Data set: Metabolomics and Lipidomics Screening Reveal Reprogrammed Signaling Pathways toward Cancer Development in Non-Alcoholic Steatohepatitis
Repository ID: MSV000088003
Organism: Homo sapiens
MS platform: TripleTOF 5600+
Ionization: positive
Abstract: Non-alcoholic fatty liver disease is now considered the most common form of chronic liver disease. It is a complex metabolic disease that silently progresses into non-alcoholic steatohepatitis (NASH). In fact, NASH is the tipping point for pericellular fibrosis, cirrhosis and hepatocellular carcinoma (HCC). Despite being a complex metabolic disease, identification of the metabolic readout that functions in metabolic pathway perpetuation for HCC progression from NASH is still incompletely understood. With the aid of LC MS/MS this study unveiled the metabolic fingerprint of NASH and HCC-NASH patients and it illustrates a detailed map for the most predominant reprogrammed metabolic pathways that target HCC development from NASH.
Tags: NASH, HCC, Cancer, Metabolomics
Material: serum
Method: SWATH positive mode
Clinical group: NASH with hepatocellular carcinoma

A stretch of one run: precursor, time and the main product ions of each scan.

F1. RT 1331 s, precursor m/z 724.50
184.073,100.0%;185.075,11.9%;553.301,5.6%;627.372,6.9%;680.438,10.9%;681.455,5.2%;682.451,8.4%;701.403,18.7%
701.562,93.6%;702.565,48.2%;703.456,8.6%;703.573,50.1%;704.577,21.7%;705.470,7.6%;707.468,5.7%;708.492,7.2%
711.416,6.1%;713.489,9.4%;714.479,5.2%;715.453,6.4%;716.464,6.1%;716.547,9.1%;717.477,6.7%;717.550,5.6%
718.482,7.3%;719.545,9.2%;720.561,6.9%;721.483,10.2%

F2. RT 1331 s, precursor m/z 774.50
184.072,46.9%;752.574,19.9%;753.423,22.3%;753.522,26.8%;754.532,31.0%;755.505,38.5%;756.532,28.4%;757.517,57.8%
758.216,35.9%;758.562,44.7%;759.228,22.0%;759.474,45.0%;759.556,38.3%;760.219,24.6%;760.474,19.4%;760.579,67.3%
761.579,67.8%;762.564,50.7%;763.555,24.3%;765.529,29.0%;766.543,41.5%;766.689,32.7%;767.545,100.0%;768.544,46.9%
769.509,39.6%;770.521,43.4%;771.520,26.8%;772.548,44.7%

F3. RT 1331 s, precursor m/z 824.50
184.072,40.8%;556.364,23.5%;575.503,41.5%;800.573,29.6%;801.579,46.3%;802.576,45.1%;803.496,81.4%;803.589,39.0%
804.597,100.0%;805.483,33.0%;805.591,62.9%;806.601,41.6%;807.521,28.7%;808.598,26.8%;809.491,37.6%;811.508,68.4%
812.510,60.5%;813.547,89.9%;814.565,87.0%;815.557,80.7%;815.686,35.1%;816.560,93.9%;817.461,24.6%;817.556,91.1%
818.547,29.9%;819.540,37.6%;820.584,28.0%;822.573,26.1%

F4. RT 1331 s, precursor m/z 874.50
298.992,20.9%;575.500,39.8%;576.507,20.3%;577.526,18.3%;599.501,86.2%;600.505,29.9%;601.519,46.2%;603.527,58.2%
604.534,22.9%;625.530,19.0%;627.533,34.5%;628.532,19.4%;851.541,88.5%;852.548,48.8%;853.541,41.9%;854.526,28.0%
855.534,33.0%;856.561,35.1%;857.517,26.1%;858.561,26.0%;859.553,49.4%;860.553,23.9%;861.552,22.3%;865.583,22.9%
870.604,46.4%;871.595,35.1%;872.544,47.9%;874.511,100.0%

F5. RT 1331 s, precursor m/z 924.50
298.991,30.0%;627.530,53.0%;628.528,27.3%;629.545,21.8%;630.555,15.8%;889.596,16.5%;900.505,21.7%;901.515,100.0%
902.516,65.8%;903.547,40.5%;904.512,22.7%;904.594,17.2%;906.489,20.5%;907.511,28.4%;909.542,46.3%;910.556,55.5%
911.442,69.1%;911.595,20.6%;912.442,21.2%;913.451,40.7%;914.635,28.5%;915.633,24.5%;916.585,16.2%;919.610,19.6%
921.480,30.3%;921.582,18.4%;922.022,17.9%;924.509,28.1%

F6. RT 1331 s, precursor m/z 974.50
309.281,23.5%;487.338,25.3%;493.386,25.4%;495.401,23.6%;503.320,30.0%;507.287,32.6%;523.258,100.0%;524.260,37.0%
525.268,47.2%;531.352,33.4%;543.268,50.8%;558.372,25.2%;951.509,55.1%;953.543,30.5%;954.638,71.7%;955.615,23.6%
956.582,24.8%;958.678,31.9%;961.465,35.4%;961.537,24.9%;963.478,99.8%;964.474,55.8%;965.467,51.0%;965.548,34.4%
965.659,23.5%;966.471,26.0%;969.603,45.0%;970.628,28.5%

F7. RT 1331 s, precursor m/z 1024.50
309.271,56.2%;521.414,69.4%;539.426,56.2%;556.449,59.2%;557.360,75.4%;559.391,65.6%;561.208,51.1%;561.421,83.8%
563.217,49.3%;577.384,100.0%;579.391,52.1%;595.309,50.7%;599.375,50.7%;1001.711,59.8%;1002.177,54.4%;1002.714,70.8%
1003.545,49.4%;1004.703,79.3%;1005.549,85.1%;1006.656,81.9%;1007.610,60.3%;1009.550,57.7%;1011.551,68.7%;1011.649,84.9%
1015.706,82.1%;1018.722,88.1%;1019.673,80.2%;1021.683,52.5%

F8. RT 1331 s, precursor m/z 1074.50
521.429,27.3%;531.334,28.6%;543.244,52.8%;556.446,27.2%;557.355,38.5%;561.411,57.9%;575.388,23.4%;577.385,54.3%
595.317,31.3%;615.362,36.3%;616.350,45.2%;956.509,22.0%;1052.616,28.5%;1054.652,22.9%;1056.708,28.8%;1058.600,22.9%
1061.635,28.8%;1062.701,23.1%;1064.725,26.0%;1065.633,34.4%;1066.701,37.5%;1067.654,97.1%;1068.664,100.0%;1069.575,29.1%
1069.650,40.6%;1070.678,62.5%;1071.676,31.7%;1072.724,23.1%

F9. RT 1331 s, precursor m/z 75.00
50.013,2.5%;51.022,6.2%;53.002,19.8%;53.038,8.5%;55.055,6.0%;56.051,4.2%;58.027,3.5%;58.872,3.6%
59.049,100.0%;59.862,2.9%;60.045,34.4%;60.080,4.3%;61.027,9.3%;63.998,3.3%;65.038,7.4%;67.054,5.1%
68.054,3.2%;69.044,23.7%;70.064,9.8%;72.079,3.3%;73.061,4.8%

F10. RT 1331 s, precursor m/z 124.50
55.054,16.4%;58.065,17.1%;59.049,100.0%;60.045,23.9%;65.038,73.2%;72.080,26.7%;73.065,50.8%;77.037,44.1%
78.034,14.9%;79.054,23.7%;81.069,13.4%;91.054,43.1%;92.051,13.4%;93.036,18.7%;93.056,35.1%;100.075,23.5%
103.054,21.4%;106.067,21.8%;107.063,16.4%;108.080,56.6%;109.010,45.0%;114.091,23.1%;115.056,25.3%;118.086,61.9%
120.080,21.1%;121.031,34.4%;121.082,21.0%;122.094,54.9%

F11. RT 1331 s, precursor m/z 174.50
55.055,5.1%;57.070,7.4%;73.065,5.7%;81.070,5.0%;91.055,7.9%;93.072,5.1%;95.087,5.8%;102.093,16.3%
105.072,5.5%;107.086,5.0%;115.053,5.5%;117.062,4.7%;119.083,4.8%;121.099,7.1%;130.064,4.8%;135.108,10.9%
149.021,20.1%;149.114,5.1%;151.110,6.3%;152.144,5.9%;156.083,6.7%;158.096,10.5%;158.154,100.0%;159.085,7.1%
159.157,8.4%;163.138,12.4%;170.094,10.6%;171.096,6.3%

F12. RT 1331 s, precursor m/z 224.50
55.055,15.6%;67.054,30.0%;69.070,13.6%;79.054,34.5%;81.070,28.9%;91.055,36.7%;93.071,74.3%;95.086,22.0%
105.072,15.3%;107.086,32.5%;117.070,13.3%;119.086,20.6%;121.102,31.8%;131.086,23.8%;135.081,30.0%;135.118,17.1%
145.102,21.7%;149.024,50.7%;149.095,33.6%;163.149,67.9%;179.145,14.6%;187.148,24.1%;189.166,13.9%;205.160,100.0%
206.163,17.7%;207.174,28.3%;219.176,13.0%;220.183,26.2%

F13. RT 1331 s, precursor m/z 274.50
55.055,3.0%;57.070,7.6%;67.054,7.4%;69.070,4.8%;71.086,5.1%;81.070,9.7%;83.086,3.2%;95.086,10.1%
97.100,2.8%;107.085,3.2%;109.101,4.5%;119.085,3.5%;121.029,4.0%;121.102,4.5%;123.118,4.1%;133.103,3.6%
135.116,5.2%;137.132,3.8%;149.024,100.0%;150.026,13.5%;158.155,8.4%;205.086,6.2%;245.226,4.4%;251.200,4.8%
256.300,6.1%;263.238,7.8%;270.281,43.8%;271.283,12.8%

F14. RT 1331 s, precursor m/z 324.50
67.054,12.2%;69.069,17.4%;71.085,12.7%;81.069,18.3%;95.084,21.5%;121.101,28.6%;133.098,22.7%;139.111,21.9%
147.082,17.3%;149.023,18.1%;151.100,16.5%;185.118,52.6%;239.236,16.6%;241.178,45.0%;249.190,16.0%;270.281,19.0%
279.226,17.2%;281.247,21.8%;304.300,18.3%;307.261,14.9%;309.226,14.3%;312.361,100.0%;313.275,60.3%;313.364,35.8%
315.249,33.4%;316.246,14.5%;317.109,12.9%;319.298,16.5%

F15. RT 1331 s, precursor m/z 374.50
57.070,17.9%;95.087,19.6%;97.103,20.7%;106.087,23.6%;123.118,18.4%;133.097,21.4%;135.117,23.3%;149.024,100.0%
167.037,19.1%;247.243,40.1%;265.254,63.9%;267.001,21.6%;319.305,22.7%;336.329,18.3%;339.289,63.9%;340.364,24.7%
343.264,29.1%;354.340,43.7%;355.073,29.5%;355.278,19.8%;357.299,69.0%;359.296,23.0%;363.309,43.1%;365.298,20.4%
369.343,41.3%;370.340,26.1%;371.317,23.0%;372.347,73.8%

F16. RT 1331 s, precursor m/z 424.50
133.093,13.2%;149.022,16.5%;171.138,100.0%;172.141,14.7%;195.125,17.9%;369.319,9.9%;375.323,9.4%;383.320,10.3%
385.313,14.6%;387.326,32.9%;389.344,17.9%;391.343,11.1%;393.322,15.4%;399.325,16.2%;401.341,20.4%;403.359,41.4%
404.327,9.7%;405.343,36.8%;406.348,8.8%;407.344,14.3%;411.328,38.9%;412.328,15.7%;413.339,21.2%;415.340,9.4%
417.339,20.0%;419.330,28.2%;420.331,14.9%;421.338,17.9%

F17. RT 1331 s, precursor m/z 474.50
133.093,25.8%;163.149,29.9%;205.158,28.1%;223.169,96.4%;239.149,34.8%;279.232,34.4%;283.177,34.8%;403.359,51.6%
405.374,23.7%;411.328,35.3%;413.338,31.8%;415.360,29.9%;417.354,27.9%;421.370,31.7%;429.344,38.4%;431.353,54.2%
433.370,35.3%;439.357,24.9%;447.349,100.0%;448.352,39.6%;449.362,45.1%;451.372,26.6%;457.368,34.3%;459.383,24.3%
463.359,27.1%;464.374,35.6%;465.366,48.0%;467.375,39.3%

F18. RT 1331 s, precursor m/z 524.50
199.169,15.6%;263.237,12.6%;279.234,13.5%;281.053,14.0%;281.249,15.2%;375.363,13.0%;391.358,23.4%;457.402,15.2%
465.376,20.2%;467.389,29.4%;475.383,14.0%;483.385,17.2%;485.401,34.4%;486.400,12.8%;501.394,82.5%;502.400,33.5%
503.409,83.9%;504.413,44.7%;505.329,27.6%;505.418,15.4%;506.334,12.0%;507.346,15.6%;517.379,30.4%;518.394,13.7%
519.404,34.4%;520.410,15.8%;521.420,100.0%;522.424,59.0%

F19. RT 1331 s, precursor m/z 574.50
239.166,16.7%;279.234,38.2%;281.249,26.5%;503.415,29.4%;521.422,66.4%;522.426,27.0%;539.436,19.0%;550.631,75.2%
551.374,29.9%;551.635,35.3%;552.378,15.2%;553.389,100.0%;554.395,39.8%;555.378,44.5%;556.371,16.6%;557.365,70.5%
558.369,28.3%;559.379,65.4%;559.469,31.0%;560.385,24.9%;560.475,19.0%;561.409,91.3%;561.481,24.6%;562.416,36.8%
562.486,14.5%;563.422,30.6%;565.433,17.7%;571.469,15.0%

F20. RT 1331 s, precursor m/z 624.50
279.232,16.3%;355.070,19.7%;573.452,18.4%;575.466,22.9%;589.447,16.8%;591.458,26.7%;593.472,21.6%;601.390,28.7%
601.499,16.2%;603.402,33.9%;603.529,23.8%;605.413,61.4%;606.422,25.8%;607.444,45.3%;609.452,100.0%;610.185,33.1%
610.456,37.3%;611.462,29.3%;613.434,22.7%;615.344,21.8%;615.442,38.6%;616.364,26.2%;617.457,50.6%;618.461,20.3%
619.474,32.8%;620.459,25.9%;621.419,21.6%;622.438,20.2%

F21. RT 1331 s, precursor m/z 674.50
184.073,46.8%;429.093,7.8%;495.261,16.9%;551.329,21.3%;607.392,31.1%;608.393,11.7%;609.394,9.1%;650.438,29.2%
651.461,67.3%;652.462,29.2%;653.296,10.7%;653.455,24.0%;655.421,13.7%;657.448,12.7%;659.408,16.5%;660.424,9.4%
661.405,35.9%;662.406,10.4%;663.452,100.0%;664.455,54.8%;665.445,50.7%;666.442,12.9%;667.402,7.2%;667.457,10.1%
669.390,15.3%;670.425,9.2%;671.419,12.4%;672.519,24.1%

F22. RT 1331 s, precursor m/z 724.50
184.074,100.0%;185.076,11.0%;553.305,4.9%;627.376,5.3%;680.441,10.3%;682.460,8.0%;701.408,21.6%;701.563,78.8%
702.426,9.7%;702.567,45.9%;703.442,10.2%;703.577,49.0%;704.438,6.8%;704.581,24.4%;705.480,11.0%;705.592,6.1%
707.462,7.9%;709.508,4.8%;713.512,5.6%;715.451,8.3%;715.543,6.1%;716.549,11.8%;717.474,7.9%;717.564,6.5%
718.473,8.5%;719.531,13.1%;721.500,10.0%;722.507,4.9%

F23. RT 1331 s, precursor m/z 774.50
184.076,40.2%;521.466,18.3%;743.573,22.6%;752.538,25.9%;753.551,33.9%;754.513,30.5%;755.522,21.4%;757.538,33.2%
758.222,19.1%;758.547,44.6%;759.476,44.3%;759.562,21.0%;760.211,20.3%;760.580,68.7%;761.574,100.0%;762.581,20.3%
763.555,48.3%;765.530,68.3%;766.536,25.3%;766.698,21.5%;767.543,82.0%;768.533,43.1%;768.669,19.6%;769.491,18.5%
769.560,21.6%;770.537,42.0%;771.516,20.0%;772.551,37.8%

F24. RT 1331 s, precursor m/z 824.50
184.071,39.2%;556.359,28.3%;575.502,34.3%;800.580,21.5%;801.544,40.2%;802.549,27.2%;802.629,22.5%;803.498,100.0%
804.505,41.4%;804.603,67.7%;805.480,22.0%;805.588,69.8%;806.585,24.4%;807.587,23.0%;809.551,43.2%;810.553,24.5%
811.503,51.9%;812.536,47.2%;813.466,27.4%;813.532,33.9%;813.613,23.6%;814.567,83.6%;815.558,65.2%;816.574,42.5%
817.561,50.5%;818.554,30.6%;821.566,30.5%;822.566,33.9%

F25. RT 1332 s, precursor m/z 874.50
298.989,44.4%;575.501,59.3%;576.501,21.0%;599.497,66.9%;600.499,31.1%;601.516,36.8%;602.514,21.5%;603.531,79.1%
604.535,44.3%;627.531,44.6%;851.552,100.0%;852.547,66.0%;853.548,55.8%;854.544,48.0%;855.529,48.0%;856.553,41.5%
857.474,25.3%;857.535,26.1%;858.589,23.7%;859.531,25.7%;860.525,28.5%;861.555,33.8%;863.562,30.5%;869.545,30.2%
870.586,46.3%;871.569,38.5%;871.630,20.0%;872.540,66.4%

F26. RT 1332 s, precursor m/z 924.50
298.993,25.3%;625.513,17.1%;626.530,17.1%;627.532,47.5%;628.539,31.9%;629.551,24.8%;900.516,27.8%;901.513,100.0%
902.514,66.1%;903.528,36.5%;904.533,15.9%;904.634,19.9%;905.503,30.2%;906.266,15.3%;907.504,22.7%;908.598,21.0%
909.549,34.3%;910.559,25.1%;911.443,53.8%;912.502,23.5%;913.458,32.6%;913.552,21.2%;914.618,26.3%;916.671,14.9%
918.583,14.9%;919.469,32.6%;922.618,16.6%;924.506,29.4%

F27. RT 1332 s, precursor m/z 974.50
493.382,25.6%;507.283,28.8%;523.258,64.2%;525.278,44.4%;526.297,26.4%;543.253,32.5%;545.252,45.1%;951.532,36.8%
951.627,22.8%;954.648,25.3%;955.636,22.9%;956.610,35.7%;958.522,24.2%;958.664,43.3%;959.702,48.3%;960.571,34.3%
962.714,58.5%;963.469,82.1%;964.492,100.0%;964.701,28.0%;965.508,74.4%;966.497,44.8%;968.624,29.5%;969.654,22.9%
970.419,43.6%;970.584,26.9%;971.883,25.5%;972.622,34.7%

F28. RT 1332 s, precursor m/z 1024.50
503.324,35.4%;504.383,28.2%;505.318,31.3%;515.442,35.8%;521.428,100.0%;522.427,29.7%;539.434,46.4%;551.360,32.7%
553.375,50.1%;557.366,35.1%;559.369,37.3%;561.218,30.7%;561.410,52.9%;562.221,33.0%;575.380,44.4%;577.388,93.9%
578.399,29.1%;579.395,39.1%;600.373,31.9%;1001.664,36.5%;1003.714,35.1%;1006.670,32.2%;1007.557,29.5%;1010.572,35.2%
1011.662,30.9%;1012.153,35.2%;1017.702,41.4%;1018.716,29.4%

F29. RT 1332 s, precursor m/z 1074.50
542.259,19.4%;559.376,21.5%;561.400,24.4%;577.387,46.8%;578.389,24.9%;599.357,28.2%;615.349,63.1%;616.397,19.6%
637.310,24.1%;1053.662,23.0%;1054.576,34.7%;1054.726,25.7%;1056.589,33.4%;1057.569,23.0%;1057.679,19.4%;1061.276,19.4%
1062.632,25.7%;1063.680,20.6%;1065.496,45.3%;1065.720,19.4%;1066.594,25.8%;1067.653,100.0%;1068.256,23.3%;1068.655,58.4%
1069.093,32.3%;1069.626,28.4%;1071.702,21.9%;1072.610,20.6%

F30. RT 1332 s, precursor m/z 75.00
50.015,3.1%;51.021,3.9%;52.031,4.4%;53.003,14.4%;53.037,8.8%;54.033,2.6%;55.054,3.9%;56.046,4.7%
57.034,2.2%;58.029,3.1%;58.870,2.1%;58.992,2.9%;59.050,100.0%;59.906,2.0%;60.045,30.6%;60.082,2.1%
61.029,9.7%;65.037,6.8%;68.055,2.4%;69.044,28.9%;70.065,7.3%;72.043,2.9%;72.081,5.4%;73.064,2.2%

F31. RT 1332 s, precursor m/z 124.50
51.022,21.1%;55.053,33.6%;58.064,28.4%;59.048,100.0%;59.072,21.0%;65.037,87.2%;67.047,41.6%;72.082,36.4%
73.064,62.0%;77.037,47.1%;79.053,31.1%;80.050,20.3%;81.068,25.5%;91.053,39.7%;93.056,48.5%;100.075,21.5%
106.065,25.4%;107.069,52.3%;108.081,61.9%;109.009,49.3%;109.070,36.7%;114.089,20.4%;118.085,72.9%;119.085,22.1%
120.077,20.2%;121.027,50.1%;121.082,44.7%;122.094,97.9%

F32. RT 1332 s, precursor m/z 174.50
55.054,8.9%;57.069,12.3%;59.048,6.9%;73.063,13.7%;79.053,6.8%;81.069,6.9%;93.063,10.6%;102.089,16.0%
107.082,8.6%;121.031,6.2%;130.067,6.3%;131.066,6.8%;133.099,6.0%;135.110,17.7%;149.022,20.3%;149.115,11.4%
150.028,6.5%;151.108,7.0%;152.143,8.7%;156.081,7.5%;158.096,14.8%;158.152,100.0%;159.156,14.7%;163.035,7.7%
163.141,11.4%;164.137,7.1%;170.097,8.8%;172.102,7.6%

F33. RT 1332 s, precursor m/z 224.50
67.056,18.7%;69.071,15.8%;79.055,25.2%;81.071,19.5%;91.055,16.6%;93.070,39.8%;95.087,22.8%;107.086,25.8%
109.101,19.3%;119.087,16.8%;121.103,27.8%;129.069,13.2%;131.087,19.8%;135.081,34.2%;135.118,13.9%;145.101,17.7%
149.025,65.9%;149.099,26.1%;153.093,16.2%;163.149,58.2%;187.150,27.5%;189.164,13.6%;205.160,100.0%;206.163,18.9%
207.174,22.4%;215.162,13.2%;219.177,12.9%;220.184,19.0%

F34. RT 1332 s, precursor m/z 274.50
55.055,2.3%;57.071,7.6%;67.055,5.3%;69.070,2.7%;71.087,3.6%;81.070,6.6%;93.071,2.0%;95.086,6.2%
107.085,3.0%;109.102,2.8%;119.087,2.3%;121.029,3.3%;121.103,2.8%;123.118,2.3%;133.102,3.8%;135.119,3.8%
149.025,100.0%;150.028,13.4%;158.155,7.4%;201.048,2.9%;205.088,6.3%;237.222,2.6%;245.225,4.2%;251.200,3.5%
256.302,4.3%;263.241,4.7%;270.281,42.7%;271.283,9.0%

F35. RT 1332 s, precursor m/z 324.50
67.054,14.9%;69.070,13.0%;81.070,15.2%;91.054,12.1%;95.086,17.4%;109.100,16.2%;121.101,21.5%;135.116,14.5%
139.111,22.1%;147.079,23.4%;185.117,47.4%;199.172,13.8%;239.237,13.9%;241.180,52.3%;255.231,12.8%;265.253,12.8%
270.280,19.2%;281.247,19.3%;282.257,12.2%;304.304,18.0%;307.260,23.1%;312.362,100.0%;313.274,47.2%;313.367,23.1%
314.267,14.6%;315.251,33.4%;316.259,15.6%;319.299,14.7%

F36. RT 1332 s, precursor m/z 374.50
95.084,26.8%;106.085,24.5%;121.098,26.4%;129.054,26.6%;133.093,18.6%;135.116,19.2%;149.021,100.0%;151.095,29.4%
247.242,38.7%;265.251,79.2%;311.294,20.3%;336.327,18.9%;338.340,20.9%;339.287,90.3%;340.294,22.9%;340.353,28.1%
343.262,22.2%;347.299,21.1%;354.334,37.2%;355.066,37.7%;357.295,84.2%;358.299,23.0%;363.301,46.0%;364.316,20.8%
369.342,61.0%;370.338,24.6%;371.320,25.5%;372.346,95.2%

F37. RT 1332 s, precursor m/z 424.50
133.093,12.4%;149.024,18.1%;171.138,100.0%;172.142,13.8%;195.126,19.2%;305.250,9.4%;375.325,8.9%;385.313,15.7%
387.326,33.4%;388.329,9.3%;389.346,18.6%;391.349,14.8%;393.326,17.4%;399.333,13.4%;401.341,14.0%;403.354,47.4%
404.355,15.9%;405.348,47.4%;406.350,15.2%;407.330,15.6%;411.329,38.7%;412.330,9.9%;413.339,24.7%;415.351,15.1%
417.336,28.4%;419.340,22.7%;420.334,12.8%;421.336,21.2%

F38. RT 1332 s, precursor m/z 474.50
133.092,30.5%;205.161,27.6%;223.171,98.2%;239.151,31.5%;279.233,33.5%;283.178,43.3%;403.361,61.7%;405.356,24.0%
411.330,34.9%;413.341,35.7%;415.358,31.8%;417.351,31.0%;421.368,42.2%;429.340,44.4%;431.355,57.7%;432.359,24.7%
433.367,45.8%;447.350,100.0%;448.355,35.6%;449.364,46.2%;451.375,25.0%;457.366,34.5%;459.380,24.2%;463.374,34.4%
464.376,32.7%;465.369,52.3%;467.377,40.3%;469.391,24.8%

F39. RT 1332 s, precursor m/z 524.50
199.170,22.0%;223.170,13.0%;263.237,15.6%;279.233,14.8%;281.053,13.3%;281.248,24.4%;391.358,25.5%;457.397,14.9%
465.376,21.9%;467.389,27.3%;475.385,15.1%;483.385,16.7%;485.398,31.9%;493.389,13.3%;501.394,88.5%;502.397,33.9%
503.407,86.8%;504.413,46.3%;505.328,27.2%;505.417,15.6%;507.342,15.2%;515.429,12.2%;517.383,28.7%;518.389,14.4%
519.404,38.9%;520.407,15.9%;521.419,100.0%;522.422,55.2%

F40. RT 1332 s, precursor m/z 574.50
239.164,14.1%;279.232,34.1%;281.247,23.1%;391.353,13.8%;503.408,23.7%;519.407,14.3%;521.420,62.0%;522.424,25.3%
537.414,14.5%;539.431,19.8%;550.627,55.1%;551.373,21.5%;551.631,25.7%;553.387,78.6%;554.389,38.5%;555.379,29.5%
557.361,54.1%;558.366,25.0%;559.376,59.3%;559.470,25.6%;560.383,22.8%;560.473,14.7%;561.406,100.0%;562.408,32.4%
562.485,13.1%;563.422,23.4%;565.443,13.3%;571.465,13.3%

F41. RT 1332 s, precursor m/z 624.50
279.232,20.6%;355.068,23.3%;575.467,35.9%;589.443,19.5%;591.464,32.1%;593.476,33.1%;601.386,36.4%;601.499,19.3%
603.401,38.5%;603.531,20.3%;604.402,19.4%;605.418,67.9%;606.418,32.8%;607.445,51.0%;609.455,100.0%;610.185,34.0%
610.459,44.9%;611.452,43.7%;613.439,29.4%;614.444,19.2%;615.341,33.7%;615.443,41.2%;616.356,30.2%;617.458,41.6%
618.458,25.1%;619.473,50.0%;620.457,30.3%;621.413,21.6%

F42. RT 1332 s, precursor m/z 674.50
184.074,50.4%;495.270,18.4%;551.332,24.2%;607.391,28.0%;608.394,11.9%;650.448,38.8%;651.457,75.2%;652.469,35.3%
653.306,14.0%;653.456,16.5%;654.464,11.0%;655.408,16.7%;656.506,12.4%;657.399,26.0%;659.431,16.2%;660.413,8.8%
661.411,30.8%;662.414,13.8%;663.458,100.0%;664.460,53.2%;665.445,51.6%;666.442,22.6%;667.421,24.4%;668.451,7.8%
669.401,17.2%;671.409,17.7%;672.427,8.0%;672.525,16.7%

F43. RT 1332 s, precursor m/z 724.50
184.074,100.0%;185.076,9.5%;680.436,12.0%;681.453,6.7%;682.452,7.8%;701.408,17.5%;701.559,94.3%;702.405,7.3%
702.563,43.9%;703.431,8.1%;703.572,50.1%;704.470,5.4%;704.573,22.1%;705.467,12.1%;705.584,5.8%;706.497,5.8%
707.503,7.6%;708.482,7.5%;709.440,5.5%;713.509,7.9%;715.440,15.2%;716.541,20.4%;717.491,9.6%;718.470,9.2%
719.478,6.2%;719.551,7.0%;721.496,13.9%;722.488,7.0%

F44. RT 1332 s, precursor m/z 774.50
184.071,56.3%;743.574,27.1%;750.535,27.6%;751.582,28.6%;753.498,31.2%;754.538,41.5%;755.516,33.6%;757.526,47.4%
758.214,24.4%;758.535,60.6%;759.234,25.4%;759.469,83.4%;760.238,32.7%;760.485,23.5%;760.569,83.7%;761.567,100.0%
762.569,25.5%;763.513,32.3%;765.518,77.5%;766.524,43.8%;766.688,31.0%;767.543,81.3%;768.554,49.7%;768.661,28.0%
769.544,37.4%;770.551,41.3%;771.511,43.8%;772.549,32.5%

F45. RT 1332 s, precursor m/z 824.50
184.074,40.3%;575.508,35.0%;800.574,25.7%;801.541,33.6%;801.596,33.4%;802.604,36.3%;803.504,51.0%;803.594,19.7%
804.603,100.0%;805.542,27.6%;805.603,22.9%;806.545,51.0%;807.536,38.4%;809.515,39.9%;810.545,24.4%;811.513,47.9%
812.527,21.6%;813.510,30.1%;813.572,44.4%;814.561,67.7%;815.550,35.8%;815.613,22.6%;816.516,18.9%;816.576,36.8%
817.569,61.2%;818.568,30.2%;819.570,48.1%;821.535,23.7%

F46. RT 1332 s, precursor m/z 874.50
575.502,35.1%;599.499,79.6%;600.507,31.9%;601.520,39.3%;602.523,26.2%;603.534,67.5%;627.528,43.3%;629.557,23.4%
851.551,100.0%;852.546,69.4%;853.530,74.0%;854.548,53.6%;855.553,42.8%;856.552,43.4%;857.527,65.4%;858.547,75.6%
859.517,26.9%;859.586,24.1%;860.531,22.6%;861.572,35.0%;863.556,23.7%;865.597,22.0%;867.576,25.4%;868.516,23.8%
869.556,26.4%;870.536,30.9%;871.599,24.3%;872.538,83.4%

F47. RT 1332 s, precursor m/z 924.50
298.994,25.4%;627.529,20.4%;628.540,15.1%;629.536,25.7%;900.515,15.1%;900.670,12.6%;901.514,100.0%;902.522,60.1%
903.536,28.7%;904.563,25.9%;905.518,35.3%;906.671,13.2%;907.467,13.2%;907.563,21.5%;908.567,24.9%;909.544,31.4%
910.549,19.6%;910.638,13.7%;911.458,52.3%;912.443,18.2%;913.470,47.2%;914.520,26.9%;914.641,14.3%;915.625,12.2%
916.573,14.7%;919.480,13.8%;922.022,14.3%;924.505,20.3%

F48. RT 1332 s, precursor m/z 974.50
507.287,23.8%;523.270,62.6%;524.265,27.5%;525.274,53.7%;543.285,29.0%;544.240,24.5%;545.247,34.6%;951.531,41.4%
951.625,34.0%;952.533,44.1%;953.622,50.3%;954.661,28.1%;955.498,35.5%;957.618,53.5%;958.576,32.4%;958.672,28.2%
961.456,47.6%;961.660,29.5%;962.444,32.6%;962.664,35.5%;963.482,100.0%;964.486,79.1%;965.498,55.2%;966.577,31.2%
968.725,26.9%;969.584,52.3%;971.620,28.3%;972.744,25.4%

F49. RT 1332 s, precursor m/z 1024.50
503.323,51.0%;539.426,70.8%;557.356,62.5%;561.214,60.8%;563.242,72.5%;577.386,97.2%;595.330,52.5%;599.377,81.8%
615.339,58.4%;1001.704,62.1%;1002.544,49.5%;1003.694,80.5%;1006.618,56.3%;1006.701,81.2%;1007.689,75.1%;1009.691,62.5%
1010.630,56.5%;1012.540,49.8%;1013.581,69.0%;1014.527,47.1%;1015.624,56.1%;1015.705,50.0%;1017.534,62.4%;1017.642,87.8%
1018.654,56.2%;1019.444,50.0%;1019.591,56.6%;1021.679,100.0%

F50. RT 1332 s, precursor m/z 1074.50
521.409,22.2%;543.253,30.5%;556.454,14.4%;557.371,17.7%;559.369,15.7%;561.226,17.7%;561.405,15.8%;577.382,24.1%
578.394,19.3%;599.344,16.3%;615.348,26.2%;1050.680,23.2%;1051.670,29.6%;1055.616,16.1%;1056.699,16.1%;1057.678,19.8%
1060.677,19.0%;1061.707,24.4%;1063.639,31.7%;1064.716,28.2%;1065.689,33.4%;1066.649,40.7%;1067.656,100.0%;1068.420,16.2%
1068.648,58.0%;1069.619,16.3%;1070.631,23.6%;1071.582,14.5%

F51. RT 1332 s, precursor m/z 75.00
50.013,3.2%;51.024,4.8%;53.001,14.9%;53.037,11.2%;55.053,5.6%;57.034,2.3%;58.065,3.9%;59.049,100.0%
60.044,32.9%;60.081,3.2%;61.031,17.2%;65.037,7.0%;67.056,2.3%;69.043,20.5%;70.064,7.7%;72.043,4.3%
72.079,3.8%;73.064,4.3%
